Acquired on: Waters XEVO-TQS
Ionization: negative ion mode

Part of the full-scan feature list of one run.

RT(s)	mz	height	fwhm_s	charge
1183	178.614	7.0e6	224	-
1183	156.655	6.3e6	261	-
1183	274.836	5.2e6	414	-
1186	255.502	1.2e7	250	-
1186	157.039	8.2e6	208	-
1186	276.692	4.5e6	92	-
1186	158.703	4.4e6	47	-
1186	157.423	4.3e6	105	-
1188	269.138	5.8e6	311	-
1188	296.986	5.3e6	308	-
1191	157.359	5.6e6	350	-
1191	137.768	5.1e6	279	-
1194	254.990	1.7e7	335	-
1194	267.346	8.4e6	245	-
1194	227.142	7.1e6	263	-
1194	275.092	5.9e6	306	-
1194	213.121	4.9e6	108	-
1196	324.961	1.2e7	300	-
1196	324.897	9.7e6	300	-
1196	324.577	6.5e6	166	-
1196	184.888	5.1e6	387	-
1196	296.858	4.7e6	79	-
1196	227.398	4.6e6	227	-
1196	276.756	4.4e6	182	-
1196	158.639	4.1e6	18	-
1199	151.021	5.3e6	174	-
1202	179.254	9.4e6	237	-
1202	310.621	7.0e6	343	-
1202	276.884	5.5e6	292	-
1202	269.010	5.5e6	361	-
1202	275.284	4.0e6	69	-
1204	297.050	5.9e6	361	-
1204	169.203	4.9e6	245	-
1204	213.057	4.6e6	184	-
1204	227.462	4.1e6	47	-
1204	283.926	4.0e6	47	-
1207	157.423	4.8e6	34	-
1207	226.758	4.5e6	84	-
1207	150.829	4.0e6	108	-
1207	293.465	3.9e6	61	-
1207	76.625	3.9e6	24	-
1209	116.961	6.9e6	306	-
1209	242.058	4.8e6	148	-
1209	184.760	4.8e6	50	-
1209	265.425	4.0e6	34	-
1212	311.262	9.5e6	327	-
1212	274.964	5.2e6	298	-
1212	143.274	4.9e6	153	-
1212	296.922	4.7e6	319	-
1217	220.932	5.2e6	216	-
1217	309.597	4.5e6	105	-
1217	213.249	4.2e6	108	-
1220	266.769	9.9e6	287	-
1220	240.650	3.9e6	161	-
1220	114.720	3.9e6	287	-
1220	172.532	3.8e6	24	-
1223	265.297	6.7e6	229	-
1223	158.639	4.8e6	97	-
1223	140.649	4.5e6	179	-
1223	226.886	4.2e6	261	-
1223	242.250	3.9e6	21	-
1225	197.308	5.5e6	61	-
1225	242.186	4.8e6	63	-
1225	238.985	4.1e6	40	-
1228	264.721	6.0e6	277	-
1228	269.330	4.8e6	58	-
1228	115.168	4.2e6	258	-
1228	238.857	4.2e6	66	-
1233	277.012	4.7e6	256	-
1233	117.217	4.6e6	393	-
1233	138.216	3.9e6	129	-
1236	280.789	4.5e6	34	-
1236	173.044	4.4e6	121	-
1236	256.270	3.8e6	82	-
1238	140.905	6.4e6	303	-
1241	140.521	3.9e6	24	-
1244	266.513	5.5e6	182	-
1244	221.060	4.4e6	79	-
1244	267.794	3.9e6	58	-
1244	137.640	3.9e6	132	-
1246	184.696	4.0e6	137	-
1246	277.140	3.8e6	29	-
1249	158.832	5.1e6	198	-
1249	227.014	5.1e6	314	-
1249	242.058	4.7e6	84	-
1254	241.866	4.5e6	42	-
1257	140.777	5.7e6	169	-
1257	311.518	4.8e6	316	-
1257	309.789	4.8e6	179	-
1257	248.908	4.2e6	61	-
1257	137.832	4.1e6	224	-
1257	224.965	4.0e6	21	-
1257	159.216	3.8e6	29	-
1260	337.060	4.3e6	18	-
1260	296.794	4.3e6	129	-
1262	269.074	5.1e6	414	-
1262	237.193	4.7e6	16	-
1262	76.817	4.3e6	32	-
1265	280.981	4.1e6	61	-
1267	267.538	4.7e6	26	-
1267	212.929	4.4e6	245	-
1270	280.917	5.4e6	358	-
1270	173.172	4.2e6	37	-
1273	297.178	4.6e6	53	-
1273	185.913	3.9e6	24	-
1275	265.169	5.8e6	332	-
1275	185.977	4.5e6	26	-
1275	267.794	4.0e6	32	-
1275	339.557	3.9e6	45	-
1278	310.045	5.4e6	63	-
1281	276.756	4.2e6	37	-
1283	140.713	5.2e6	195	-
1286	138.088	5.7e6	345	-
1286	198.781	4.9e6	103	-
1294	242.314	4.9e6	29	-
1294	172.788	4.0e6	42	-
1294	198.909	3.8e6	21	-
1296	275.156	4.1e6	29	-
1302	267.474	4.7e6	42	-
1302	296.858	4.4e6	108	-
1302	237.193	4.1e6	37	-
1302	151.149	4.0e6	29	-
1302	158.511	3.9e6	21	-
1304	221.252	4.0e6	40	-
1307	114.784	5.1e6	61	-
1307	168.627	4.9e6	119	-
1307	199.229	4.7e6	40	-
1307	276.692	4.3e6	111	-
1315	141.225	4.6e6	300	-
1315	274.644	4.6e6	261	-
1315	159.152	4.3e6	213	-
1315	297.178	3.9e6	100	-
1317	296.986	3.9e6	50	-
1320	310.557	3.9e6	40	-
1320	196.668	3.8e6	40	-
1323	198.909	5.6e6	21	-
1323	277.012	4.8e6	53	-
1323	274.964	4.0e6	53	-
1325	140.777	4.2e6	129	-
1325	201.214	4.0e6	105	-
1325	268.690	4.0e6	18	-
1325	233.160	3.9e6	42	-
1325	309.661	3.8e6	224	-
1328	196.732	4.7e6	50	-
1328	298.842	4.1e6	50	-
1328	246.283	3.8e6	21	-
1331	158.639	3.9e6	42	-
1333	232.775	4.2e6	155	-
1336	115.040	4.9e6	393	-
1336	324.577	4.6e6	84	-
1339	142.954	4.0e6	29	-
1339	268.882	3.9e6	26	-
1346	275.156	4.3e6	71	-
1349	119.201	4.1e6	71	-
1352	238.857	4.1e6	24	-
1354	138.088	4.0e6	32	-
1354	174.773	4.0e6	53	-
1357	244.107	3.9e6	29	-
1360	241.930	5.2e6	79	-
1362	201.278	4.6e6	50	-
1365	338.661	4.4e6	13	-
1365	186.041	3.9e6	58	-
1368	292.633	3.9e6	40	-
1370	233.224	4.1e6	58	-
1373	218.051	4.1e6	29	-
1375	311.518	4.3e6	29	-
1375	298.906	4.1e6	111	-
1378	274.708	4.1e6	82	-
1378	233.096	4.0e6	47	-
1378	185.785	3.8e6	66	-
1381	118.689	4.0e6	24	-
1383	296.986	4.9e6	32	-
1383	172.916	3.8e6	45	-
1389	227.270	4.0e6	26	-
1391	383.151	4.3e6	47	-
1391	185.144	4.0e6	61	-
1391	221.252	4.0e6	21	-
1394	268.882	7.1e6	24	-
1394	227.142	4.8e6	26	-
1394	239.177	4.3e6	21	-
1402	324.577	3.9e6	58	-
1404	298.970	3.9e6	87	-
1415	299.098	4.6e6	16	-
1420	238.985	3.8e6	58	-
1431	310.621	4.7e6	47	-
1433	221.124	3.9e6	55	-
1436	238.729	4.4e6	34	-
1436	265.297	4.0e6	53	-
1439	197.244	4.1e6	34	-
1439	217.475	3.9e6	50	-
1441	383.087	4.1e6	21	-
1444	265.361	4.1e6	37	-
1444	285.911	4.1e6	71	-
1452	289.880	3.9e6	121	-
1452	217.987	3.9e6	95	-
1460	198.973	4.0e6	74	-
1462	263.568	4.9e6	45	-
1462	309.597	4.0e6	29	-
1465	267.474	3.8e6	121	-
1476	286.039	4.9e6	24	-
